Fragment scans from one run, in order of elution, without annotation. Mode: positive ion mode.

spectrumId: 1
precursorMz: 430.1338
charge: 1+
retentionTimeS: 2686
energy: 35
|| mz || I(rel) ||
|| 126.906 || 8 ||
|| 145.096 || 3 ||
|| 189.077 || 7 ||
|| 231.049 || 55 ||
|| 248.834 || 92 ||
|| 273.066 || 4 ||
|| 359.086 || 5 ||
|| 376.150 || 7 ||
|| 376.891 || 53 ||
|| 394.337 || 8 ||
|| 394.995 || 79 ||
|| 411.374 || 10 ||
|| 412.024 || 14 ||
|| 412.685 || 100 ||

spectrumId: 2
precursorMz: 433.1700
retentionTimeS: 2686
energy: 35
|| mz || I(rel) ||
|| 139.114 || 3 ||
|| 185.041 || 2 ||
|| 271.059 || 100 ||
|| 276.950 || 2 ||
|| 373.064 || 4 ||
|| 415.204 || 6 ||

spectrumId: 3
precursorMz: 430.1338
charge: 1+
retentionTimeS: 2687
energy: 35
|| mz || I(rel) ||
|| 127.044 || 8 ||
|| 145.045 || 3 ||
|| 189.033 || 7 ||
|| 213.143 || 3 ||
|| 230.934 || 56 ||
|| 248.821 || 90 ||
|| 272.951 || 4 ||
|| 359.062 || 3 ||
|| 376.823 || 65 ||
|| 394.896 || 92 ||
|| 410.738 || 3 ||
|| 411.732 || 18 ||
|| 412.708 || 100 ||

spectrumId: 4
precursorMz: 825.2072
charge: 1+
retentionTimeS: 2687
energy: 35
|| mz || I(rel) ||
|| 290.194 || 23 ||
|| 493.334 || 34 ||
|| 604.427 || 29 ||
|| 630.611 || 28 ||
|| 632.185 || 50 ||
|| 644.075 || 29 ||
|| 647.192 || 24 ||
|| 648.495 || 100 ||
|| 649.373 || 36 ||
|| 697.217 || 45 ||
|| 780.781 || 24 ||
|| 792.250 || 30 ||
|| 806.443 || 93 ||
|| 807.446 || 51 ||

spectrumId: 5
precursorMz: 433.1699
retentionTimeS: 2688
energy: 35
|| mz || I(rel) ||
|| 139.111 || 6 ||
|| 167.087 || 3 ||
|| 173.052 || 2 ||
|| 185.053 || 3 ||
|| 230.959 || 3 ||
|| 271.057 || 100 ||
|| 277.007 || 3 ||
|| 373.172 || 6 ||
|| 397.174 || 3 ||
|| 414.487 || 3 ||
|| 415.167 || 7 ||

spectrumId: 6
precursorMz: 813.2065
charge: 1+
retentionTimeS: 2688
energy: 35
|| mz || I(rel) ||
|| 271.091 || 44 ||
|| 403.244 || 5 ||
|| 433.189 || 8 ||
|| 501.112 || 3 ||
|| 519.115 || 100 ||
|| 565.230 || 6 ||
|| 623.182 || 2 ||
|| 647.371 || 3 ||
|| 651.211 || 63 ||
|| 680.472 || 4 ||
|| 768.465 || 4 ||
|| 795.268 || 2 ||

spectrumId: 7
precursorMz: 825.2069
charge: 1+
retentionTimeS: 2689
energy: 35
|| mz || I(rel) ||
|| 558.318 || 43 ||
|| 562.173 || 51 ||
|| 604.420 || 35 ||
|| 605.584 || 60 ||
|| 648.296 || 50 ||
|| 662.709 || 72 ||
|| 683.557 || 52 ||
|| 765.027 || 86 ||
|| 780.326 || 43 ||
|| 789.700 || 70 ||
|| 792.365 || 65 ||
|| 806.409 || 80 ||
|| 807.203 || 100 ||
|| 808.706 || 41 ||

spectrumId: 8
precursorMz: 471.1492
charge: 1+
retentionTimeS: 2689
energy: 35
|| mz || I(rel) ||
|| 162.992 || 10 ||
|| 205.156 || 42 ||
|| 223.189 || 100 ||
|| 270.940 || 7 ||
|| 289.067 || 15 ||
|| 306.998 || 25 ||
|| 309.058 || 10 ||
|| 380.206 || 8 ||
|| 385.192 || 13 ||
|| 389.230 || 11 ||
|| 427.231 || 45 ||
|| 434.907 || 10 ||
|| 452.254 || 25 ||
|| 453.170 || 36 ||

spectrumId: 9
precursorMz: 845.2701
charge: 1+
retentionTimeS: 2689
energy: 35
|| mz || I(rel) ||
|| 431.349 || 57 ||
|| 513.263 || 35 ||
|| 545.100 || 64 ||
|| 595.301 || 28 ||
|| 625.038 || 54 ||
|| 664.194 || 35 ||
|| 678.521 || 39 ||
|| 690.617 || 100 ||
|| 715.084 || 82 ||
|| 716.001 || 24 ||
|| 735.408 || 34 ||
|| 755.493 || 25 ||
|| 783.350 || 29 ||
|| 826.801 || 61 ||

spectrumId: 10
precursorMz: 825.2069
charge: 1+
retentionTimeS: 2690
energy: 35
|| mz || I(rel) ||
|| 388.299 || 36 ||
|| 406.274 || 77 ||
|| 424.272 || 31 ||
|| 502.091 || 17 ||
|| 555.773 || 9 ||
|| 556.424 || 26 ||
|| 559.017 || 8 ||
|| 664.344 || 11 ||
|| 676.249 || 17 ||
|| 693.715 || 10 ||
|| 694.404 || 100 ||
|| 748.552 || 13 ||
|| 807.255 || 8 ||
|| 808.374 || 21 ||

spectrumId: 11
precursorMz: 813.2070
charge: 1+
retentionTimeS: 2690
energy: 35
|| mz || I(rel) ||
|| 271.037 || 49 ||
|| 313.150 || 2 ||
|| 403.055 || 5 ||
|| 433.081 || 5 ||
|| 519.161 || 100 ||
|| 561.129 || 2 ||
|| 565.271 || 3 ||
|| 651.261 || 72 ||
|| 680.243 || 3 ||

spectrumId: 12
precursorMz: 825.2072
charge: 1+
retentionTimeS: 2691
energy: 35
|| mz || I(rel) ||
|| 383.139 || 85 ||
|| 531.781 || 42 ||
|| 561.522 || 32 ||
|| 603.758 || 30 ||
|| 620.278 || 26 ||
|| 649.802 || 58 ||
|| 661.104 || 32 ||
|| 699.328 || 56 ||
|| 703.149 || 35 ||
|| 704.130 || 60 ||
|| 728.416 || 31 ||
|| 734.087 || 30 ||
|| 806.703 || 39 ||
|| 807.353 || 100 ||

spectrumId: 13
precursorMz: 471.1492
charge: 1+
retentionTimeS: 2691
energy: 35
|| mz || I(rel) ||
|| 162.949 || 19 ||
|| 205.071 || 45 ||
|| 223.119 || 100 ||
|| 288.950 || 39 ||
|| 307.116 || 33 ||
|| 308.303 || 9 ||
|| 309.145 || 17 ||
|| 380.245 || 14 ||
|| 385.010 || 18 ||
|| 389.256 || 20 ||
|| 427.215 || 36 ||
|| 435.010 || 21 ||
|| 452.249 || 21 ||
|| 453.207 || 48 ||

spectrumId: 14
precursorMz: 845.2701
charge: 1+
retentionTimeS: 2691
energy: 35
|| mz || I(rel) ||
|| 399.279 || 24 ||
|| 482.770 || 23 ||
|| 490.219 || 25 ||
|| 549.370 || 69 ||
|| 555.081 || 41 ||
|| 589.515 || 16 ||
|| 592.417 || 94 ||
|| 619.316 || 49 ||
|| 671.099 || 100 ||
|| 678.875 || 22 ||
|| 754.381 || 17 ||
|| 759.354 || 31 ||
|| 826.758 || 92 ||
|| 827.518 || 28 ||

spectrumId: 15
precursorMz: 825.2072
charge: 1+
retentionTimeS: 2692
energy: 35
|| mz || I(rel) ||
|| 406.227 || 61 ||
|| 424.283 || 80 ||
|| 502.453 || 24 ||
|| 538.278 || 13 ||
|| 556.302 || 22 ||
|| 616.511 || 20 ||
|| 648.946 || 27 ||
|| 693.817 || 26 ||
|| 694.423 || 100 ||
|| 724.294 || 21 ||
|| 782.639 || 36 ||
|| 794.257 || 20 ||
|| 807.425 || 24 ||
|| 808.560 || 12 ||

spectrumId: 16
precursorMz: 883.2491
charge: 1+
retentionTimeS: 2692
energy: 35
|| mz || I(rel) ||
|| 477.416 || 33 ||
|| 558.318 || 57 ||
|| 585.659 || 82 ||
|| 701.786 || 30 ||
|| 707.526 || 88 ||
|| 711.734 || 28 ||
|| 718.846 || 32 ||
|| 720.755 || 26 ||
|| 746.445 || 30 ||
|| 753.215 || 48 ||
|| 789.429 || 53 ||
|| 836.901 || 100 ||
|| 864.484 || 63 ||
|| 865.326 || 74 ||

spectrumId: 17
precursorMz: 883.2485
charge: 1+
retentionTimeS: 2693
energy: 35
|| mz || I(rel) ||
|| 395.000 || 62 ||
|| 426.892 || 53 ||
|| 471.045 || 100 ||
|| 477.466 || 46 ||
|| 487.185 || 18 ||
|| 582.262 || 42 ||
|| 591.339 || 32 ||
|| 612.314 || 40 ||
|| 613.785 || 51 ||
|| 657.212 || 77 ||
|| 761.174 || 70 ||
|| 821.931 || 73 ||
|| 839.255 || 81 ||
|| 850.371 || 35 ||

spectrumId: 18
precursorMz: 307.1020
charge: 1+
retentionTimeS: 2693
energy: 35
|| mz || I(rel) ||
|| 109.008 || 6 ||
|| 126.945 || 49 ||
|| 145.016 || 11 ||
|| 163.022 || 12 ||
|| 187.072 || 28 ||
|| 205.076 || 84 ||
|| 252.987 || 3 ||
|| 271.025 || 27 ||
|| 288.972 || 100 ||

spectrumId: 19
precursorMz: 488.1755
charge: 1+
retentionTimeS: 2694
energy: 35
|| mz || I(rel) ||
|| 162.973 || 12 ||
|| 271.072 || 4 ||
|| 289.044 || 35 ||
|| 306.972 || 80 ||
|| 452.271 || 3 ||
|| 469.996 || 49 ||
|| 470.846 || 100 ||

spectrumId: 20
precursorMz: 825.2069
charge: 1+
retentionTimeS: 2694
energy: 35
|| mz || I(rel) ||
|| 278.053 || 30 ||
|| 280.006 || 40 ||
|| 282.021 || 32 ||
|| 330.143 || 61 ||
|| 406.110 || 87 ||
|| 498.761 || 48 ||
|| 556.347 || 49 ||
|| 596.564 || 40 ||
|| 646.061 || 29 ||
|| 650.922 || 43 ||
|| 676.057 || 71 ||
|| 694.237 || 100 ||
|| 780.658 || 40 ||
|| 790.344 || 56 ||

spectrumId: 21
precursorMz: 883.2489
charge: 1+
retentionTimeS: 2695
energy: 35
|| mz || I(rel) ||
|| 383.938 || 51 ||
|| 385.074 || 14 ||
|| 399.020 || 73 ||
|| 451.060 || 31 ||
|| 454.269 || 22 ||
|| 529.483 || 100 ||
|| 561.057 || 76 ||
|| 794.468 || 19 ||
|| 838.642 || 59 ||
|| 864.791 || 19 ||

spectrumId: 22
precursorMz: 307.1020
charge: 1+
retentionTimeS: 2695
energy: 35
|| mz || I(rel) ||
|| 108.935 || 6 ||
|| 126.937 || 54 ||
|| 144.842 || 14 ||
|| 163.016 || 12 ||
|| 187.004 || 32 ||
|| 204.993 || 98 ||
|| 253.149 || 3 ||
|| 271.055 || 33 ||
|| 288.958 || 100 ||

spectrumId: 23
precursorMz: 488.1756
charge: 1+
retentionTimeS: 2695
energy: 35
|| mz || I(rel) ||
|| 163.019 || 8 ||
|| 270.945 || 3 ||
|| 289.101 || 21 ||
|| 306.888 || 60 ||
|| 468.919 || 2 ||
|| 469.873 || 7 ||
|| 470.666 || 100 ||

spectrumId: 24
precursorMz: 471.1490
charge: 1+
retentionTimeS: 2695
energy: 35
|| mz || I(rel) ||
|| 163.145 || 6 ||
|| 179.177 || 7 ||
|| 205.163 || 23 ||
|| 223.091 || 100 ||
|| 224.139 || 9 ||
|| 289.002 || 7 ||
|| 307.252 || 8 ||
|| 309.065 || 7 ||
|| 379.402 || 5 ||
|| 389.277 || 42 ||
|| 427.136 || 19 ||
|| 434.866 || 10 ||
|| 453.108 || 17 ||
|| 454.182 || 18 ||

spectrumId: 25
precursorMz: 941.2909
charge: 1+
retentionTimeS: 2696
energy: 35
|| mz || I(rel) ||
|| 381.005 || 65 ||
|| 407.937 || 36 ||
|| 409.150 || 49 ||
|| 451.368 || 53 ||
|| 490.884 || 39 ||
|| 528.992 || 33 ||
|| 536.444 || 42 ||
|| 543.489 || 50 ||
|| 569.391 || 41 ||
|| 595.226 || 45 ||
|| 612.373 || 53 ||
|| 741.477 || 34 ||
|| 777.018 || 34 ||
|| 887.316 || 100 ||

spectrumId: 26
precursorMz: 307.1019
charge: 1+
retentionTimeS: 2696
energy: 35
|| mz || I(rel) ||
|| 108.987 || 6 ||
|| 126.946 || 59 ||
|| 144.830 || 12 ||
|| 162.990 || 13 ||
|| 186.994 || 31 ||
|| 205.012 || 98 ||
|| 253.027 || 3 ||
|| 270.958 || 33 ||
|| 288.958 || 100 ||

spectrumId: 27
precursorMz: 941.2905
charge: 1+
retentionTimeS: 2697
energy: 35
|| mz || I(rel) ||
|| 375.236 || 43 ||
|| 395.359 || 33 ||
|| 427.362 || 49 ||
|| 527.157 || 34 ||
|| 528.952 || 52 ||
|| 630.848 || 40 ||
|| 671.346 || 47 ||
|| 735.617 || 35 ||
|| 777.122 || 100 ||
|| 831.227 || 100 ||
|| 899.674 || 29 ||
|| 913.125 || 47 ||
|| 922.242 || 30 ||
|| 924.417 || 34 ||

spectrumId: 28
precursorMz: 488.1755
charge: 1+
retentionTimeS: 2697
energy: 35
|| mz || I(rel) ||
|| 162.982 || 9 ||
|| 270.957 || 5 ||
|| 288.324 || 7 ||
|| 289.047 || 28 ||
|| 306.316 || 8 ||
|| 307.031 || 66 ||
|| 434.879 || 4 ||
|| 469.438 || 3 ||
|| 470.058 || 21 ||
|| 470.808 || 100 ||

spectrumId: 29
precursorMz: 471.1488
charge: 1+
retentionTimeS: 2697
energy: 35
|| mz || I(rel) ||
|| 163.000 || 14 ||
|| 205.074 || 23 ||
|| 223.114 || 100 ||
|| 224.152 || 8 ||
|| 289.174 || 9 ||
|| 307.015 || 13 ||
|| 309.083 || 8 ||
|| 379.369 || 11 ||
|| 380.285 || 17 ||
|| 389.271 || 65 ||
|| 427.141 || 27 ||
|| 435.058 || 14 ||
|| 452.987 || 48 ||
|| 454.225 || 15 ||

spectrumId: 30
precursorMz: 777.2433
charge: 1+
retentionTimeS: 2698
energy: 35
|| mz || I(rel) ||
|| 268.094 || 30 ||
|| 270.045 || 39 ||
|| 288.128 || 26 ||
|| 462.361 || 25 ||
|| 507.481 || 31 ||
|| 548.930 || 35 ||
|| 558.470 || 25 ||
|| 559.365 || 26 ||
|| 691.446 || 58 ||
|| 699.438 || 32 ||
|| 723.629 || 30 ||
|| 728.199 || 32 ||
|| 733.578 || 89 ||
|| 759.296 || 100 ||

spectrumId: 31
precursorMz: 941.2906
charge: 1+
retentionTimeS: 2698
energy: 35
|| mz || I(rel) ||
|| 365.056 || 64 ||
|| 408.661 || 43 ||
|| 425.138 || 27 ||
|| 464.412 || 25 ||
|| 528.373 || 25 ||
|| 529.086 || 100 ||
|| 591.705 || 38 ||
|| 745.562 || 26 ||
|| 757.217 || 38 ||
|| 775.442 || 25 ||
|| 807.367 || 17 ||
|| 809.551 || 54 ||
|| 905.729 || 42 ||
|| 917.016 || 55 ||

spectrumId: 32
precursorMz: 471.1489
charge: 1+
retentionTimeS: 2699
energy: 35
|| mz || I(rel) ||
|| 163.028 || 12 ||
|| 205.115 || 22 ||
|| 223.106 || 100 ||
|| 224.169 || 16 ||
|| 288.828 || 18 ||
|| 306.992 || 25 ||
|| 309.140 || 14 ||
|| 379.208 || 6 ||
|| 380.254 || 10 ||
|| 389.262 || 43 ||
|| 427.199 || 13 ||
|| 435.097 || 18 ||
|| 453.005 || 54 ||
|| 454.205 || 9 ||

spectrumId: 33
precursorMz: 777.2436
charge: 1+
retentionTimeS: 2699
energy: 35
|| mz || I(rel) ||
|| 272.315 || 56 ||
|| 356.918 || 20 ||
|| 359.389 || 19 ||
|| 428.250 || 36 ||
|| 506.272 || 70 ||
|| 507.246 || 40 ||
|| 559.540 || 54 ||
|| 601.067 || 23 ||
|| 650.241 || 21 ||
|| 705.486 || 41 ||
|| 715.572 || 35 ||
|| 723.396 || 25 ||
|| 733.248 || 100 ||
|| 758.739 || 61 ||

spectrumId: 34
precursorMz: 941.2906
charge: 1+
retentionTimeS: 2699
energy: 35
|| mz || I(rel) ||
|| 443.903 || 28 ||
|| 481.283 || 100 ||
|| 510.060 || 22 ||
|| 530.360 || 22 ||
|| 721.747 || 26 ||
|| 754.377 || 21 ||
|| 759.992 || 69 ||
|| 778.297 || 81 ||
|| 812.237 || 62 ||
|| 836.477 || 37 ||
|| 894.742 || 33 ||
|| 897.087 || 26 ||
|| 921.979 || 21 ||
|| 923.981 || 46 ||

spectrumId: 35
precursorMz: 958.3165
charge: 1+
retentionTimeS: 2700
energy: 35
|| mz || I(rel) ||
|| 621.616 || 25 ||
|| 782.115 || 100 ||
|| 796.387 || 32 ||
|| 829.152 || 19 ||
|| 858.615 || 44 ||

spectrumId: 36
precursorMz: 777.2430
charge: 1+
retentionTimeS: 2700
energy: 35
|| mz || I(rel) ||
|| 248.216 || 31 ||
|| 328.186 || 22 ||
|| 430.293 || 29 ||
|| 433.149 || 19 ||
|| 445.388 || 47 ||
|| 540.435 || 49 ||
|| 541.377 || 56 ||
|| 558.723 || 45 ||
|| 559.431 || 21 ||
|| 648.434 || 25 ||
|| 715.757 || 21 ||
|| 731.644 || 26 ||
|| 733.496 || 61 ||
|| 759.234 || 100 ||

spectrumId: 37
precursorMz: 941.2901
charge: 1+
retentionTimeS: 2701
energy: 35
|| mz || I(rel) ||
|| 346.913 || 24 ||
|| 427.857 || 32 ||
|| 530.081 || 21 ||
|| 566.465 || 100 ||
|| 571.000 || 23 ||
|| 593.063 || 62 ||
|| 613.995 || 42 ||
|| 635.189 || 26 ||
|| 699.396 || 28 ||
|| 729.175 || 23 ||
|| 778.063 || 30 ||
|| 897.624 || 63 ||
|| 922.934 || 26 ||
|| 924.598 || 71 ||

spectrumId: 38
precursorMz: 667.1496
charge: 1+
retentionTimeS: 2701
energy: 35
|| mz || I(rel) ||
|| 287.080 || 100 ||
|| 449.101 || 6 ||
|| 491.208 || 2 ||
|| 535.120 || 59 ||
|| 581.087 || 5 ||
|| 622.331 || 3 ||
|| 648.343 || 5 ||
|| 649.346 || 2 ||

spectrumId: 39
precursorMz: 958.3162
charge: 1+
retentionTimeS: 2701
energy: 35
|| mz || I(rel) ||
|| 315.330 || 11 ||
|| 525.011 || 45 ||
|| 540.195 || 15 ||
|| 563.351 || 61 ||
|| 826.616 || 17 ||
|| 892.112 || 100 ||
|| 925.271 || 48 ||

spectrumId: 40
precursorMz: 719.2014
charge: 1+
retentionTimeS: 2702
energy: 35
|| mz || I(rel) ||
|| 379.932 || 15 ||
|| 416.349 || 15 ||
|| 417.334 || 4 ||
|| 509.052 || 8 ||
|| 543.437 || 100 ||
|| 615.336 || 9 ||
|| 619.675 || 12 ||
|| 669.261 || 7 ||
|| 675.326 || 9 ||
|| 683.498 || 17 ||
|| 687.521 || 48 ||
|| 691.048 || 14 ||
|| 701.439 || 10 ||

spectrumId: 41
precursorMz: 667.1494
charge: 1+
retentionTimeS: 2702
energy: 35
|| mz || I(rel) ||
|| 287.104 || 100 ||
|| 419.264 || 2 ||
|| 449.109 || 4 ||
|| 491.181 || 4 ||
|| 535.173 || 60 ||
|| 581.111 || 5 ||
|| 622.366 || 3 ||
|| 648.259 || 7 ||

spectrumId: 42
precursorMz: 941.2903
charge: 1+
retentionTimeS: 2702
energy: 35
|| mz || I(rel) ||
|| 339.776 || 45 ||
|| 366.225 || 57 ||
|| 414.378 || 45 ||
|| 418.233 || 100 ||
|| 518.063 || 42 ||
|| 535.229 || 37 ||
|| 572.539 || 48 ||
|| 583.224 || 61 ||
|| 635.242 || 48 ||
|| 761.486 || 69 ||
|| 822.399 || 56 ||
|| 883.397 || 96 ||
|| 909.612 || 52 ||
|| 924.535 || 69 ||

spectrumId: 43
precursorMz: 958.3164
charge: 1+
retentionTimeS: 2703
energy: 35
|| mz || I(rel) ||
|| 327.286 || 15 ||
|| 356.107 || 8 ||
|| 358.941 || 22 ||
|| 430.311 || 24 ||
|| 443.386 || 10 ||
|| 688.419 || 23 ||
|| 782.396 || 27 ||
|| 791.576 || 7 ||
|| 794.373 || 100 ||
|| 868.286 || 8 ||
|| 940.206 || 75 ||
|| 940.912 || 44 ||

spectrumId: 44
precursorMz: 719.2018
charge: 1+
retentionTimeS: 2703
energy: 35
|| mz || I(rel) ||
|| 431.225 || 18 ||
|| 435.293 || 7 ||
|| 451.212 || 15 ||
|| 542.888 || 100 ||
|| 547.470 || 6 ||
|| 549.534 || 6 ||
|| 555.859 || 24 ||
|| 583.437 || 17 ||
|| 637.163 || 13 ||
|| 665.556 || 8 ||
|| 675.040 || 10 ||
|| 683.597 || 21 ||
|| 700.604 || 19 ||
|| 701.365 || 18 ||

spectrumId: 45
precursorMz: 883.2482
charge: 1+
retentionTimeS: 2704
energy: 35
|| mz || I(rel) ||
|| 390.355 || 34 ||
|| 400.124 || 48 ||
|| 516.341 || 100 ||
|| 534.612 || 52 ||
|| 574.117 || 51 ||
|| 634.351 || 46 ||
|| 720.030 || 53 ||
|| 721.354 || 33 ||
|| 725.628 || 95 ||
|| 759.761 || 57 ||
|| 798.398 || 47 ||
|| 852.523 || 42 ||
|| 865.658 || 61 ||
|| 866.596 || 57 ||

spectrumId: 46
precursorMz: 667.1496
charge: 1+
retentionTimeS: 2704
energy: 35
|| mz || I(rel) ||
|| 287.092 || 100 ||
|| 449.158 || 6 ||
|| 465.318 || 3 ||
|| 491.250 || 4 ||
|| 535.172 || 57 ||
|| 581.199 || 5 ||
|| 622.300 || 6 ||
|| 648.295 || 10 ||

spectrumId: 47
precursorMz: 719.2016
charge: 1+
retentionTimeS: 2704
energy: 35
|| mz || I(rel) ||
|| 264.072 || 15 ||
|| 471.098 || 12 ||
|| 475.270 || 13 ||
|| 542.455 || 23 ||
|| 543.306 || 13 ||
|| 555.158 || 23 ||
|| 557.135 || 21 ||
|| 572.351 || 16 ||
|| 603.166 || 41 ||
|| 609.310 || 20 ||
|| 675.167 || 25 ||
|| 683.109 || 15 ||
|| 701.443 || 100 ||
|| 710.533 || 24 ||

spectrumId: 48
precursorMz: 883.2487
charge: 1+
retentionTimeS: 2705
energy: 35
|| mz || I(rel) ||
|| 271.318 || 7 ||
|| 504.181 || 10 ||
|| 549.313 || 4 ||
|| 577.579 || 21 ||
|| 580.348 || 7 ||
|| 703.445 || 14 ||
|| 707.576 || 13 ||
|| 720.084 || 100 ||
|| 721.031 || 15 ||
|| 743.273 || 34 ||
|| 755.778 || 21 ||
|| 798.267 || 12 ||
|| 866.580 || 28 ||

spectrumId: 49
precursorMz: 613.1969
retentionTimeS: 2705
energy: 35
|| mz || I(rel) ||
|| 289.259 || 12 ||
|| 363.293 || 11 ||
|| 399.833 || 12 ||
|| 415.305 || 17 ||
|| 417.930 || 11 ||
|| 434.194 || 24 ||
|| 450.273 || 20 ||
|| 480.423 || 13 ||
|| 553.520 || 12 ||
|| 558.998 || 15 ||
|| 577.293 || 27 ||
|| 584.122 || 21 ||
|| 594.396 || 53 ||
|| 595.184 || 100 ||

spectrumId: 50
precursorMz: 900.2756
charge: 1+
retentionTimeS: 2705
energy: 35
|| mz || I(rel) ||
|| 271.101 || 17 ||
|| 388.679 || 41 ||
|| 490.550 || 32 ||
|| 556.539 || 10 ||
|| 571.264 || 15 ||
|| 575.500 || 36 ||
|| 691.342 || 12 ||
|| 711.132 || 11 ||
|| 713.837 || 37 ||
|| 855.331 || 28 ||
|| 855.984 || 59 ||
|| 881.199 || 13 ||
|| 882.696 || 100 ||

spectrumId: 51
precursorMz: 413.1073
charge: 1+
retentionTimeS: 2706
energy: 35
|| mz || I(rel) ||
|| 209.190 || 13 ||
|| 222.933 || 14 ||
|| 327.192 || 13 ||
|| 329.209 || 20 ||
|| 355.162 || 13 ||
|| 358.438 || 19 ||
|| 369.167 || 16 ||
|| 370.697 || 23 ||
|| 383.223 || 15 ||
|| 385.293 || 23 ||
|| 394.308 || 84 ||
|| 395.161 || 100 ||
|| 395.764 || 17 ||
|| 403.375 || 14 ||

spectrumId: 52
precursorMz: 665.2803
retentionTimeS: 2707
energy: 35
|| mz || I(rel) ||
|| 299.167 || 2 ||
|| 315.185 || 4 ||
|| 401.156 || 3 ||
|| 464.294 || 47 ||
|| 468.246 || 2 ||
|| 490.236 || 5 ||
|| 508.080 || 16 ||
|| 585.224 || 12 ||
|| 603.343 || 6 ||
|| 621.326 || 57 ||
|| 629.239 || 11 ||
|| 647.316 || 100 ||

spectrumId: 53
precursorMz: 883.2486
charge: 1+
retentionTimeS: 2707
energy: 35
|| mz || I(rel) ||
|| 367.136 || 14 ||
|| 442.027 || 19 ||
|| 454.096 || 28 ||
|| 481.468 || 20 ||
|| 485.519 || 24 ||
|| 592.610 || 20 ||
|| 603.629 || 24 ||
|| 635.563 || 24 ||
|| 720.091 || 74 ||
|| 722.546 || 16 ||
|| 744.462 || 100 ||
|| 816.281 || 24 ||
|| 854.318 || 17 ||
|| 867.474 || 60 ||

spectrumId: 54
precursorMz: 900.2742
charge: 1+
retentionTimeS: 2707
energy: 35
|| mz || I(rel) ||
|| 441.433 || 20 ||
|| 498.586 || 17 ||
|| 626.565 || 21 ||
|| 628.632 || 69 ||
|| 744.567 || 88 ||
|| 767.150 || 100 ||
|| 855.900 || 40 ||
|| 856.517 || 33 ||
|| 882.281 || 45 ||
|| 883.161 || 72 ||

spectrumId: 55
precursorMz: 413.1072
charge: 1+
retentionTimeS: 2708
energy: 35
|| mz || I(rel) ||
|| 121.950 || 14 ||
|| 130.136 || 21 ||
|| 250.028 || 20 ||
|| 251.025 || 14 ||
|| 265.752 || 10 ||
|| 289.267 || 11 ||
|| 291.188 || 21 ||
|| 340.379 || 11 ||
|| 367.113 || 10 ||
|| 377.054 || 11 ||
|| 394.338 || 78 ||
|| 395.142 || 100 ||
|| 403.427 || 12 ||
|| 405.383 || 17 ||

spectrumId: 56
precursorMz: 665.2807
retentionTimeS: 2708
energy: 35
|| mz || I(rel) ||
|| 299.233 || 3 ||
|| 315.253 || 5 ||
|| 401.254 || 3 ||
|| 464.363 || 42 ||
|| 490.259 || 6 ||
|| 508.082 || 14 ||
|| 585.385 || 12 ||
|| 603.289 || 5 ||
|| 621.325 || 64 ||
|| 629.357 || 12 ||
|| 647.273 || 100 ||

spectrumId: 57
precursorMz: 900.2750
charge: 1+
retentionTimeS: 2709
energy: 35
|| mz || I(rel) ||
|| 440.967 || 27 ||
|| 490.480 || 49 ||
|| 511.157 || 74 ||
|| 519.216 || 27 ||
|| 562.137 || 91 ||
|| 582.406 || 40 ||
|| 652.280 || 35 ||
|| 735.820 || 26 ||
|| 765.574 || 30 ||
|| 784.648 || 58 ||
|| 833.497 || 89 ||
|| 868.236 || 46 ||
|| 871.010 || 100 ||
|| 882.801 || 53 ||

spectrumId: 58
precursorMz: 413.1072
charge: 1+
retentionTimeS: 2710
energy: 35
|| mz || I(rel) ||
|| 249.057 || 12 ||
|| 293.070 || 10 ||
|| 323.147 || 12 ||
|| 367.106 || 32 ||
|| 369.396 || 42 ||
|| 376.727 || 27 ||
|| 377.369 || 21 ||
|| 380.229 || 17 ||
|| 381.415 || 30 ||
|| 384.419 || 12 ||
|| 385.188 || 45 ||
|| 394.274 || 73 ||
|| 395.341 || 100 ||
|| 398.280 || 16 ||

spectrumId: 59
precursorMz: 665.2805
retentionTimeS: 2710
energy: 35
|| mz || I(rel) ||
|| 299.271 || 3 ||
|| 315.291 || 3 ||
|| 401.272 || 3 ||
|| 464.267 || 41 ||
|| 490.343 || 5 ||
|| 508.092 || 14 ||
|| 585.304 || 11 ||
|| 603.346 || 7 ||
|| 621.299 || 54 ||
|| 629.300 || 11 ||
|| 647.304 || 100 ||

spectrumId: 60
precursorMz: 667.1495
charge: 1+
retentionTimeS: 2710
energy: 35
|| mz || I(rel) ||
|| 287.115 || 100 ||
|| 288.148 || 22 ||
|| 449.095 || 5 ||
|| 466.378 || 2 ||
|| 491.218 || 3 ||
|| 535.164 || 56 ||
|| 536.174 || 24 ||
|| 581.081 || 6 ||
|| 623.290 || 6 ||
|| 649.215 || 7 ||

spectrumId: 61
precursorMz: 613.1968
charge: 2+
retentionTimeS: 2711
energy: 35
|| mz || I(rel) ||
|| 307.560 || 10 ||
|| 434.167 || 15 ||
|| 436.521 || 9 ||
|| 449.277 || 12 ||
|| 489.945 || 12 ||
|| 567.951 || 11 ||
|| 569.116 || 15 ||
|| 570.035 || 11 ||
|| 571.391 || 14 ||
|| 584.470 || 14 ||
|| 585.212 || 17 ||
|| 594.521 || 100 ||
|| 595.403 || 50 ||
|| 654.062 || 18 ||

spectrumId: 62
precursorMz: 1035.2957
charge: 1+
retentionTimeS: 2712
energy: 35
|| mz || I(rel) ||
|| 443.314 || 44 ||
|| 509.054 || 12 ||
|| 561.960 || 42 ||
|| 602.027 || 14 ||
|| 696.420 || 17 ||
|| 764.285 || 15 ||
|| 766.730 || 13 ||
|| 767.893 || 51 ||
|| 843.204 || 42 ||
|| 872.542 || 100 ||
|| 873.545 || 64 ||
|| 998.476 || 24 ||
|| 999.605 || 27 ||
|| 1017.134 || 25 ||

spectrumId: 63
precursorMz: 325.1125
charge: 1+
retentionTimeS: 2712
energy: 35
|| mz || I(rel) ||
|| 212.091 || 3 ||
|| 268.182 || 100 ||
|| 269.192 || 16 ||

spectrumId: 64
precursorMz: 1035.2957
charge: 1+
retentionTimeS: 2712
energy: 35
|| mz || I(rel) ||
|| 637.958 || 12 ||
|| 726.739 || 10 ||
|| 736.499 || 17 ||
|| 752.679 || 33 ||
|| 794.329 || 7 ||
|| 820.482 || 14 ||
|| 872.966 || 35 ||
|| 873.896 || 50 ||
|| 915.227 || 6 ||
|| 981.478 || 100 ||
|| 991.319 || 9 ||
|| 1003.375 || 5 ||
|| 1017.711 || 9 ||
|| 1018.693 || 10 ||

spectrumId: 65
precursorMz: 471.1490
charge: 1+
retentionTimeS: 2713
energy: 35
|| mz || I(rel) ||
|| 162.948 || 18 ||
|| 179.155 || 8 ||
|| 205.238 || 30 ||
|| 223.164 || 100 ||
|| 288.880 || 33 ||
|| 306.890 || 41 ||
|| 308.980 || 24 ||
|| 380.131 || 15 ||
|| 385.219 || 8 ||
|| 389.188 || 16 ||
|| 427.104 || 17 ||
|| 434.904 || 26 ||
|| 452.516 || 14 ||
|| 453.232 || 42 ||

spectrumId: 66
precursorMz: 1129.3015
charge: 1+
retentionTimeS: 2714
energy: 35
|| mz || I(rel) ||
|| 881.469 || 72 ||
|| 978.268 || 88 ||
|| 999.211 || 62 ||
|| 1111.300 || 100 ||

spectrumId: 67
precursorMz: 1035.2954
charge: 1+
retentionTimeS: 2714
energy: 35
|| mz || I(rel) ||
|| 334.113 || 74 ||
|| 609.635 || 46 ||
|| 610.383 || 53 ||
|| 643.117 || 15 ||
|| 872.337 || 21 ||
|| 887.824 || 63 ||
|| 904.738 || 41 ||
|| 909.217 || 22 ||
|| 947.888 || 88 ||
|| 975.869 || 100 ||
|| 1016.522 || 21 ||

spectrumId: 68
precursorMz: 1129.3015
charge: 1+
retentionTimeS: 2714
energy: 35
|| mz || I(rel) ||
|| 352.413 || 14 ||
|| 639.451 || 16 ||
|| 897.776 || 62 ||
|| 945.236 || 61 ||
|| 982.486 || 63 ||
|| 1083.711 || 100 ||
|| 1085.766 || 20 ||
|| 1086.591 || 85 ||
|| 1111.142 || 58 ||
|| 1112.256 || 23 ||

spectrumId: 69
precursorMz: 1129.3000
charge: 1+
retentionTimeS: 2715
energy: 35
|| mz || I(rel) ||
|| 678.471 || 11 ||
|| 790.278 || 100 ||
|| 804.388 || 38 ||
|| 949.186 || 36 ||
|| 1111.367 || 78 ||

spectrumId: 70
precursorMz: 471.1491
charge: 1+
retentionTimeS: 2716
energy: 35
|| mz || I(rel) ||
|| 163.020 || 15 ||
|| 179.117 || 10 ||
|| 205.158 || 28 ||
|| 223.210 || 100 ||
|| 289.168 || 12 ||
|| 306.941 || 18 ||
|| 309.107 || 11 ||
|| 341.149 || 9 ||
|| 342.151 || 7 ||
|| 379.958 || 17 ||
|| 385.112 || 7 ||
|| 389.168 || 36 ||
|| 427.198 || 31 ||
|| 453.457 || 15 ||

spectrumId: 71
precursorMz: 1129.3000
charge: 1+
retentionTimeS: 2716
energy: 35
|| mz || I(rel) ||
|| 588.333 || 18 ||
|| 657.592 || 22 ||
|| 871.723 || 19 ||
|| 904.166 || 17 ||
|| 931.490 || 50 ||
|| 953.787 || 34 ||
|| 963.263 || 100 ||
|| 976.290 || 29 ||
|| 997.270 || 15 ||
|| 1058.588 || 27 ||
|| 1067.079 || 30 ||
|| 1097.263 || 40 ||
|| 1100.655 || 31 ||
|| 1113.098 || 33 ||

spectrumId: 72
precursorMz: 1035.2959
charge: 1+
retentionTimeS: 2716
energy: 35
|| mz || I(rel) ||
|| 650.365 || 11 ||
|| 657.290 || 57 ||
|| 764.653 || 17 ||
|| 781.546 || 13 ||
|| 854.687 || 29 ||
|| 865.645 || 100 ||
|| 900.501 || 10 ||
|| 903.513 || 13 ||
|| 990.549 || 32 ||
|| 1016.524 || 6 ||
|| 1017.736 || 16 ||

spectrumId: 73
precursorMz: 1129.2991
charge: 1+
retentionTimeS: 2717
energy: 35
|| mz || I(rel) ||
|| 397.189 || 16 ||
|| 476.148 || 31 ||
|| 633.378 || 34 ||
|| 705.412 || 9 ||
|| 729.288 || 27 ||
|| 819.504 || 16 ||
|| 929.675 || 35 ||
|| 937.861 || 47 ||
|| 948.418 || 100 ||
|| 949.788 || 34 ||
|| 1041.831 || 13 ||
|| 1068.039 || 11 ||
|| 1072.380 || 62 ||

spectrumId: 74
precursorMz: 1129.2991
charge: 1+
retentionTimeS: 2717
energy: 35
|| mz || I(rel) ||
|| 479.694 || 35 ||
|| 612.500 || 9 ||
|| 871.041 || 100 ||
|| 950.599 || 29 ||
|| 1000.335 || 47 ||
|| 1107.045 || 44 ||

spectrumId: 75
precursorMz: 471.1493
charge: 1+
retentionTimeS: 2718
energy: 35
|| mz || I(rel) ||
|| 163.023 || 8 ||
|| 178.971 || 7 ||
|| 205.161 || 27 ||
|| 223.124 || 100 ||
|| 288.901 || 15 ||
|| 307.047 || 14 ||
|| 309.169 || 14 ||
|| 317.118 || 7 ||
|| 380.206 || 12 ||
|| 389.287 || 19 ||
|| 427.231 || 40 ||
|| 435.017 || 17 ||
|| 452.326 || 20 ||
|| 453.272 || 55 ||

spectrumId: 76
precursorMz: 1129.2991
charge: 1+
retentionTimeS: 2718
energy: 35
|| mz || I(rel) ||
|| 612.356 || 19 ||
|| 631.438 || 100 ||
|| 669.279 || 14 ||
|| 883.350 || 15 ||
|| 950.801 || 16 ||
|| 966.737 || 42 ||
|| 992.189 || 11 ||
|| 996.395 || 21 ||
|| 1084.936 || 41 ||
|| 1112.401 || 34 ||

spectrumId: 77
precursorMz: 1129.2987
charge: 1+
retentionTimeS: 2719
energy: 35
|| mz || I(rel) ||
|| 571.286 || 10 ||
|| 631.452 || 88 ||
|| 636.059 || 13 ||
|| 704.426 || 37 ||
|| 875.348 || 10 ||
|| 918.760 || 28 ||
|| 982.096 || 46 ||
|| 1001.386 || 11 ||
|| 1009.515 || 27 ||
|| 1024.056 || 100 ||
|| 1027.713 || 56 ||
|| 1066.508 || 75 ||
|| 1070.737 || 29 ||
|| 1113.541 || 20 ||

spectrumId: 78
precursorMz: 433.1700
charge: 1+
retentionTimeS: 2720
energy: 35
|| mz || I(rel) ||
|| 139.096 || 30 ||
|| 157.096 || 9 ||
|| 167.032 || 9 ||
|| 173.059 || 9 ||
|| 185.011 || 15 ||
|| 231.026 || 6 ||
|| 259.049 || 3 ||
|| 271.149 || 100 ||
|| 276.970 || 7 ||
|| 373.181 || 4 ||
|| 397.225 || 4 ||
|| 415.086 || 12 ||

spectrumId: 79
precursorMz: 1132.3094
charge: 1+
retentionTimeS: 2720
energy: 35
|| mz || I(rel) ||
|| 449.863 || 21 ||
|| 557.465 || 21 ||
|| 631.322 || 10 ||
|| 675.615 || 14 ||
|| 830.973 || 39 ||
|| 836.947 || 33 ||
|| 849.709 || 21 ||
|| 1012.541 || 56 ||
|| 1059.956 || 47 ||
|| 1066.719 || 100 ||
|| 1084.525 || 59 ||
|| 1087.623 || 12 ||
|| 1088.772 || 56 ||
|| 1096.919 || 38 ||

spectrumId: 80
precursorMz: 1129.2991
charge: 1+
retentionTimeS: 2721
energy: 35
|| mz || I(rel) ||
|| 323.089 || 52 ||
|| 631.361 || 23 ||
|| 767.559 || 27 ||
|| 776.454 || 67 ||
|| 806.440 || 29 ||
|| 829.868 || 32 ||
|| 848.757 || 64 ||
|| 851.998 || 21 ||
|| 887.865 || 42 ||
|| 918.217 || 100 ||
|| 944.278 || 81 ||
|| 955.398 || 78 ||
|| 1081.028 || 65 ||
|| 1094.934 || 69 ||

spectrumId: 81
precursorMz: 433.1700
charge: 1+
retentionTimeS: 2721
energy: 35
|| mz || I(rel) ||
|| 127.044 || 3 ||
|| 139.040 || 36 ||
|| 157.079 || 9 ||
|| 167.080 || 9 ||
|| 172.927 || 10 ||
|| 184.978 || 21 ||
|| 212.962 || 3 ||
|| 231.002 || 10 ||
|| 259.086 || 3 ||
|| 271.068 || 100 ||
|| 276.986 || 9 ||
|| 373.149 || 7 ||
|| 397.165 || 5 ||
|| 415.150 || 12 ||

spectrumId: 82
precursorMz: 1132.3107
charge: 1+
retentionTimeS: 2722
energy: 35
|| mz || I(rel) ||
|| 477.391 || 39 ||
|| 552.721 || 78 ||
|| 632.193 || 32 ||
|| 835.350 || 14 ||
|| 849.800 || 31 ||
|| 856.625 || 45 ||
|| 909.440 || 26 ||
|| 1012.664 || 76 ||
|| 1020.629 || 16 ||
|| 1088.873 || 10 ||
|| 1114.247 || 100 ||

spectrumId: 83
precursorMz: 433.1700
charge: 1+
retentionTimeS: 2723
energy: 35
|| mz || I(rel) ||
|| 127.018 || 3 ||
|| 139.083 || 26 ||
|| 157.099 || 7 ||
|| 167.013 || 6 ||
|| 173.043 || 8 ||
|| 185.024 || 15 ||
|| 231.003 || 7 ||
|| 259.071 || 3 ||
|| 271.070 || 100 ||
|| 277.043 || 5 ||
|| 373.176 || 3 ||
|| 397.144 || 6 ||
|| 415.222 || 8 ||

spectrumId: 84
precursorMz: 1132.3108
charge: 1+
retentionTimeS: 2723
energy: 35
|| mz || I(rel) ||
|| 536.556 || 16 ||
|| 553.689 || 14 ||
|| 580.390 || 19 ||
|| 594.643 || 17 ||
|| 607.388 || 12 ||
|| 765.237 || 18 ||
|| 771.622 || 11 ||
|| 804.144 || 23 ||
|| 848.920 || 100 ||
|| 874.528 || 35 ||
|| 1104.338 || 44 ||
|| 1110.114 || 37 ||
|| 1113.757 || 84 ||

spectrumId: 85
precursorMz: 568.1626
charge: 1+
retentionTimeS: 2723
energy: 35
|| mz || I(rel) ||
|| 271.080 || 78 ||
|| 272.044 || 100 ||
|| 273.097 || 74 ||
|| 274.057 || 36 ||
|| 404.165 || 3 ||
|| 405.234 || 6 ||
|| 406.287 || 5 ||
|| 433.081 || 12 ||
|| 434.122 || 25 ||
|| 435.141 || 58 ||
|| 436.178 || 48 ||

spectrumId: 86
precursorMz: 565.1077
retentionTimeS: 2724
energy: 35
|| mz || I(rel) ||
|| 271.059 || 100 ||
|| 403.202 || 3 ||
|| 433.173 || 43 ||

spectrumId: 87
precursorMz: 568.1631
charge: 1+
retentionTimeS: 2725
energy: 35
|| mz || I(rel) ||
|| 271.063 || 82 ||
|| 272.068 || 100 ||
|| 273.079 || 85 ||
|| 274.164 || 35 ||
|| 404.202 || 3 ||
|| 405.237 || 6 ||
|| 406.232 || 3 ||
|| 433.091 || 11 ||
|| 434.168 || 26 ||
|| 435.135 || 62 ||
|| 436.186 || 50 ||

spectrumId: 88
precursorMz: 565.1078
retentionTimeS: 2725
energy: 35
|| mz || I(rel) ||
|| 271.151 || 100 ||
|| 403.051 || 3 ||
|| 433.086 || 45 ||

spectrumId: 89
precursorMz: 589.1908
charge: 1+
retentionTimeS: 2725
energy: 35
|| mz || I(rel) ||
|| 317.099 || 41 ||
|| 341.412 || 15 ||
|| 382.673 || 18 ||
|| 425.064 || 26 ||
|| 426.394 || 37 ||
|| 427.346 || 22 ||
|| 457.357 || 23 ||
|| 459.365 || 22 ||
|| 488.107 || 15 ||
|| 556.535 || 17 ||
|| 558.997 || 52 ||
|| 560.439 || 20 ||
|| 570.467 || 100 ||
|| 571.507 || 34 ||

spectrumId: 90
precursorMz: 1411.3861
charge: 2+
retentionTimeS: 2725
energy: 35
|| mz || I(rel) ||
|| 754.449 || 16 ||
|| 1271.061 || 100 ||
|| 1353.202 || 21 ||
|| 1413.454 || 24 ||
|| 1868.986 || 30 ||

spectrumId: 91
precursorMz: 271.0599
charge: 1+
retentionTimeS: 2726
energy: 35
|| mz || I(rel) ||
|| 145.093 || 16 ||
|| 146.089 || 22 ||
|| 152.956 || 100 ||
|| 154.007 || 95 ||
|| 154.999 || 8 ||
|| 203.795 || 16 ||
|| 212.028 || 12 ||
|| 226.031 || 30 ||
|| 227.211 || 9 ||
|| 229.138 || 15 ||
|| 230.150 || 36 ||
|| 243.143 || 8 ||
|| 244.222 || 16 ||
|| 254.295 || 18 ||

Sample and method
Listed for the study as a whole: Petroselinum crispum, blank sample
Instrument: LTQ-FT (Thermo Fisher Scientific)
Run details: organism: Petroselinum crispum; tissue: shoot; treatment: cultivation shelf grown; cultivar: Paramount
Project: LC-MS analysis of parsley
Repository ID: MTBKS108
